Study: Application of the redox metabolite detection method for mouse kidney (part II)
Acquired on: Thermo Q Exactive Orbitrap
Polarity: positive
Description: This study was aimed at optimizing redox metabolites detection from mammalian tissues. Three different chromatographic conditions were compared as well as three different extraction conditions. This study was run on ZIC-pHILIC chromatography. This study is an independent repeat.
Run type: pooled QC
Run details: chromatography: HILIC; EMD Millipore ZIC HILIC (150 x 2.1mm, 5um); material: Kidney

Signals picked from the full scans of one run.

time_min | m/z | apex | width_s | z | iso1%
9.81 | 167.107 | 1.5e5 | 34 | - | -
9.81 | 169.122 | 1.2e5 | 9 | - | -
9.83 | 427.106 | 8.4e5 | 9 | - | -
9.83 | 391.284 | 7.0e5 | 294 | - | -
9.83 | 710.117 | 4.5e5 | 12 | - | -
9.83 | 339.108 | 4.5e5 | 10 | - | -
9.83 | 101.035 | 3.7e5 | 9 | - | -
9.83 | 71.073 | 2.4e5 | 12 | - | -
9.83 | 516.153 | 2.4e5 | 10 | - | -
9.83 | 822.685 | 2.2e5 | 10 | - | -
9.83 | 214.082 | 2.0e5 | 15 | - | -
9.83 | 260.143 | 1.8e5 | 15 | - | -
9.83 | 442.206 | 1.6e5 | 9 | - | -
9.83 | 118.068 | 1.6e5 | 16 | - | -
9.83 | 389.121 | 1.5e5 | 6 | - | -
9.83 | 183.734 | 1.4e5 | 12 | - | -
9.83 | 184.415 | 1.3e5 | 12 | - | -
9.83 | 171.100 | 1.3e5 | 12 | - | -
9.83 | 208.191 | 1.2e5 | 45 | - | -
9.86 | 531.137 | 8.8e5 | 13 | 1 | 17
9.86 | 412.113 | 6.7e5 | 15 | - | -
9.86 | 417.187 | 5.1e5 | 16 | - | -
9.86 | 395.161 | 3.2e5 | 16 | - | -
9.86 | 187.001 | 2.3e5 | 18 | - | -
9.86 | 441.176 | 2.0e5 | 9 | - | -
9.86 | 448.364 | 2.0e5 | 80 | - | -
9.86 | 139.055 | 2.0e5 | 10 | - | -
9.86 | 184.346 | 2.0e5 | 10 | - | -
9.86 | 743.145 | 1.9e5 | 13 | - | -
9.86 | 113.071 | 1.6e5 | 10 | - | -
9.86 | 113.060 | 1.6e5 | 25 | - | -
9.86 | 115.075 | 1.3e5 | 17 | - | -
9.86 | 172.170 | 1.3e5 | 40 | - | -
9.86 | 196.133 | 1.3e5 | 12 | - | -
9.86 | 233.175 | 1.1e5 | 21 | - | -
9.88 | 271.103 | 8.7e5 | 18 | - | -
9.88 | 499.240 | 7.5e5 | 12 | 1 | 24
9.88 | 345.106 | 6.3e5 | 12 | - | -
9.88 | 230.991 | 4.4e5 | 18 | - | -
9.88 | 86.096 | 3.6e5 | 15 | - | -
9.88 | 582.061 | 3.5e5 | 21 | - | -
9.88 | 353.121 | 3.3e5 | 56 | - | -
9.88 | 410.059 | 3.2e5 | 9 | - | -
9.88 | 409.183 | 2.4e5 | 19 | - | -
9.88 | 116.071 | 2.2e5 | 23 | - | -
9.88 | 631.114 | 2.1e5 | 10 | - | -
9.88 | 232.986 | 2.1e5 | 15 | - | -
9.88 | 276.166 | 1.8e5 | 14 | - | -
9.88 | 372.066 | 1.7e5 | 54 | - | -
9.88 | 261.242 | 1.5e5 | 431 | - | -
9.88 | 248.053 | 1.3e5 | 9 | - | -
9.88 | 148.025 | 9.9e4 | 12 | - | -
9.88 | 72.081 | 9.1e4 | 11 | - | -
9.91 | 356.087 | 5.3e5 | 9 | - | -
9.91 | 113.107 | 3.3e5 | 111 | - | -
9.91 | 252.108 | 2.8e5 | 24 | - | -
9.91 | 399.347 | 1.5e5 | 22 | - | -
9.91 | 155.010 | 1.5e5 | 7 | - | -
9.91 | 320.074 | 1.3e5 | 15 | - | -
9.91 | 73.064 | 9.3e4 | 16 | - | -
9.93 | 488.395 | 5.5e5 | 221 | - | -
9.93 | 611.103 | 4.1e5 | 7 | - | -
9.93 | 416.054 | 1.9e5 | 7 | - | -
9.93 | 643.092 | 1.8e5 | 7 | - | -
9.93 | 381.187 | 1.7e5 | 7 | - | -
9.93 | 400.051 | 1.5e5 | 10 | - | -
9.93 | 141.091 | 1.5e5 | 22 | - | -
9.93 | 299.100 | 1.2e5 | 10 | - | -
9.93 | 482.405 | 9.2e4 | 14 | - | -
9.93 | 74.060 | 7.6e4 | 12 | - | -
9.96 | 218.150 | 8.8e5 | 17 | - | -
9.96 | 345.035 | 5.7e5 | 10 | - | -
9.96 | 328.125 | 4.9e5 | 11 | - | -
9.96 | 190.047 | 4.9e5 | 11 | - | -
9.96 | 194.085 | 3.6e5 | 138 | - | -
9.96 | 302.063 | 3.5e5 | 19 | - | -
9.96 | 250.999 | 3.2e5 | 21 | - | -
9.96 | 321.166 | 2.5e5 | 16 | - | -
9.96 | 468.017 | 2.3e5 | 16 | - | -
9.96 | 388.998 | 2.2e5 | 8 | - | -
9.96 | 321.093 | 2.1e5 | 23 | - | -
9.96 | 497.116 | 1.8e5 | 9 | - | -
9.96 | 450.005 | 1.8e5 | 14 | - | -
9.96 | 192.138 | 1.6e5 | 8 | - | -
9.96 | 296.160 | 1.6e5 | 17 | - | -
9.96 | 243.109 | 1.5e5 | 13 | - | -
9.96 | 416.374 | 1.5e5 | 179 | - | -
9.96 | 200.164 | 1.4e5 | 443 | - | -
9.96 | 329.182 | 1.3e5 | 13 | - | -
9.96 | 374.063 | 1.3e5 | 94 | - | -
9.96 | 616.177 | 1.3e5 | 28 | - | -
9.96 | 735.574 | 1.0e5 | 7 | - | -
9.96 | 209.077 | 1.0e5 | 12 | - | -
9.96 | 130.086 | 1.0e5 | 6 | - | -
9.96 | 792.590 | 9.2e4 | 10 | - | -
9.96 | 561.013 | 8.5e4 | 6 | - | -
9.98 | 139.123 | 5.4e5 | 126 | - | -
9.98 | 367.017 | 3.9e5 | 10 | - | -
9.98 | 622.034 | 3.2e5 | 10 | - | -
9.98 | 482.198 | 2.7e5 | 15 | - | -
9.98 | 336.140 | 2.5e5 | 16 | - | -
9.98 | 216.985 | 2.2e5 | 12 | - | -
9.98 | 304.300 | 2.0e5 | 10 | - | -
9.98 | 253.008 | 1.8e5 | 12 | - | -
9.98 | 458.081 | 1.7e5 | 9 | - | -
9.98 | 415.211 | 1.6e5 | 15 | - | -
9.98 | 488.358 | 1.6e5 | 20 | - | -
9.98 | 600.050 | 1.4e5 | 7 | - | -
9.98 | 272.980 | 1.2e5 | 7 | - | -
9.98 | 304.175 | 1.1e5 | 13 | - | -
9.98 | 139.018 | 1.0e5 | 36 | - | -
10.01 | 310.113 | 4.8e5 | 15 | - | -
10.01 | 218.079 | 3.4e5 | 12 | - | -
10.01 | 315.130 | 1.7e5 | 10 | - | -
10.01 | 293.098 | 1.4e5 | 21 | - | -
10.01 | 855.066 | 1.1e5 | 7 | - | -
10.01 | 294.028 | 1.1e5 | 8 | - | -
10.01 | 506.015 | 8.1e4 | 9 | - | -
10.04 | 450.019 | 7.9e5 | 17 | - | -
10.04 | 250.092 | 5.5e5 | 28 | - | -
10.04 | 339.070 | 3.5e5 | 14 | - | -
10.04 | 238.092 | 2.8e5 | 16 | - | -
10.04 | 284.053 | 2.3e5 | 18 | - | -
10.04 | 497.057 | 2.0e5 | 13 | - | -
10.04 | 572.489 | 1.9e5 | 52 | - | -
10.04 | 97.028 | 1.9e5 | 9 | - | -
10.04 | 519.039 | 1.8e5 | 9 | - | -
10.04 | 307.150 | 1.7e5 | 17 | - | -
10.04 | 302.182 | 1.5e5 | 14 | - | -
10.04 | 145.061 | 1.3e5 | 17 | - | -
10.04 | 388.182 | 1.2e5 | 14 | - | -
10.04 | 246.145 | 1.2e5 | 14 | - | -
10.04 | 752.073 | 1.2e5 | 9 | - | -
10.04 | 492.405 | 9.9e4 | 55 | - | -
10.04 | 146.045 | 8.7e4 | 14 | - | -
10.04 | 760.584 | 7.4e4 | 14 | - | -
10.08 | 164.055 | 5.0e5 | 16 | - | -
10.08 | 360.150 | 4.4e5 | 25 | - | -
10.08 | 246.156 | 4.1e5 | 25 | - | -
10.08 | 464.374 | 2.0e5 | 97 | - | -
10.08 | 237.108 | 1.8e5 | 50 | - | -
10.08 | 342.070 | 1.6e5 | 13 | - | -
10.08 | 252.997 | 1.5e5 | 52 | - | -
10.08 | 213.016 | 1.2e5 | 10 | - | -
10.08 | 483.151 | 1.2e5 | 9 | - | -
10.08 | 148.080 | 1.1e5 | 15 | - | -
10.08 | 457.169 | 1.1e5 | 16 | - | -
10.08 | 472.002 | 1.1e5 | 11 | - | -
10.08 | 168.065 | 1.0e5 | 14 | - | -
10.08 | 684.203 | 7.5e4 | 10 | - | -
10.11 | 212.043 | 8.2e5 | 13 | - | -
10.11 | 249.063 | 7.2e5 | 14 | - | -
10.11 | 347.025 | 6.1e5 | 15 | 1 | 17
10.11 | 210.061 | 5.2e5 | 22 | - | -
10.11 | 281.149 | 5.2e5 | 15 | - | -
10.11 | 337.079 | 4.8e5 | 16 | - | -
10.11 | 202.107 | 3.7e5 | 13 | - | -
10.11 | 345.142 | 3.6e5 | 15 | - | -
10.11 | 84.044 | 3.3e5 | 21 | - | -
10.11 | 322.066 | 3.0e5 | 15 | - | -
10.11 | 284.197 | 2.8e5 | 99 | - | -
10.11 | 216.098 | 2.0e5 | 15 | - | -
10.11 | 625.116 | 1.7e5 | 13 | - | -
10.11 | 559.095 | 1.5e5 | 9 | - | -
10.11 | 422.036 | 1.4e5 | 13 | - | -
10.11 | 350.156 | 1.1e5 | 11 | - | -
10.11 | 293.134 | 8.6e4 | 11 | - | -
10.15 | 315.059 | 8.7e5 | 15 | - | -
10.15 | 348.213 | 6.1e5 | 17 | 1 | 16
10.15 | 298.101 | 3.9e5 | 11 | - | -
10.15 | 188.055 | 3.3e5 | 13 | - | -
10.15 | 138.055 | 3.2e5 | 17 | - | -
10.15 | 112.051 | 3.0e5 | 15 | - | -
10.15 | 277.116 | 2.4e5 | 15 | - | -
10.15 | 337.041 | 2.3e5 | 15 | - | -
10.15 | 227.064 | 2.2e5 | 15 | - | -
10.15 | 142.050 | 1.9e5 | 15 | - | -
10.15 | 228.071 | 1.9e5 | 17 | - | -
10.15 | 405.010 | 1.9e5 | 13 | - | -
10.15 | 320.109 | 1.8e5 | 15 | - | -
10.15 | 360.061 | 1.4e5 | 11 | - | -
10.15 | 286.176 | 1.2e5 | 11 | - | -
10.15 | 342.214 | 1.1e5 | 13 | - | -
10.15 | 319.161 | 1.1e5 | 9 | - | -
10.15 | 167.107 | 9.0e4 | 19 | - | -
10.19 | 511.097 | 6.0e5 | 13 | - | -
10.19 | 420.163 | 5.8e5 | 15 | 1 | 13
10.19 | 544.458 | 4.6e5 | 149 | 1 | 39
10.19 | 288.155 | 3.6e5 | 17 | - | -
10.19 | 652.054 | 3.0e5 | 15 | - | -
10.19 | 615.155 | 2.0e5 | 13 | - | -
10.19 | 324.059 | 1.8e5 | 13 | - | -
10.19 | 171.005 | 1.7e5 | 13 | - | -
10.19 | 144.138 | 1.2e5 | 56 | - | -
10.19 | 314.075 | 1.0e5 | 15 | - | -
10.19 | 238.099 | 9.3e4 | 22 | - | -
10.19 | 347.192 | 8.4e4 | 9 | - | -
10.19 | 157.122 | 8.4e4 | 28 | - | -
10.19 | 160.120 | 7.9e4 | 24 | - | -
10.19 | 320.145 | 7.9e4 | 15 | - | -
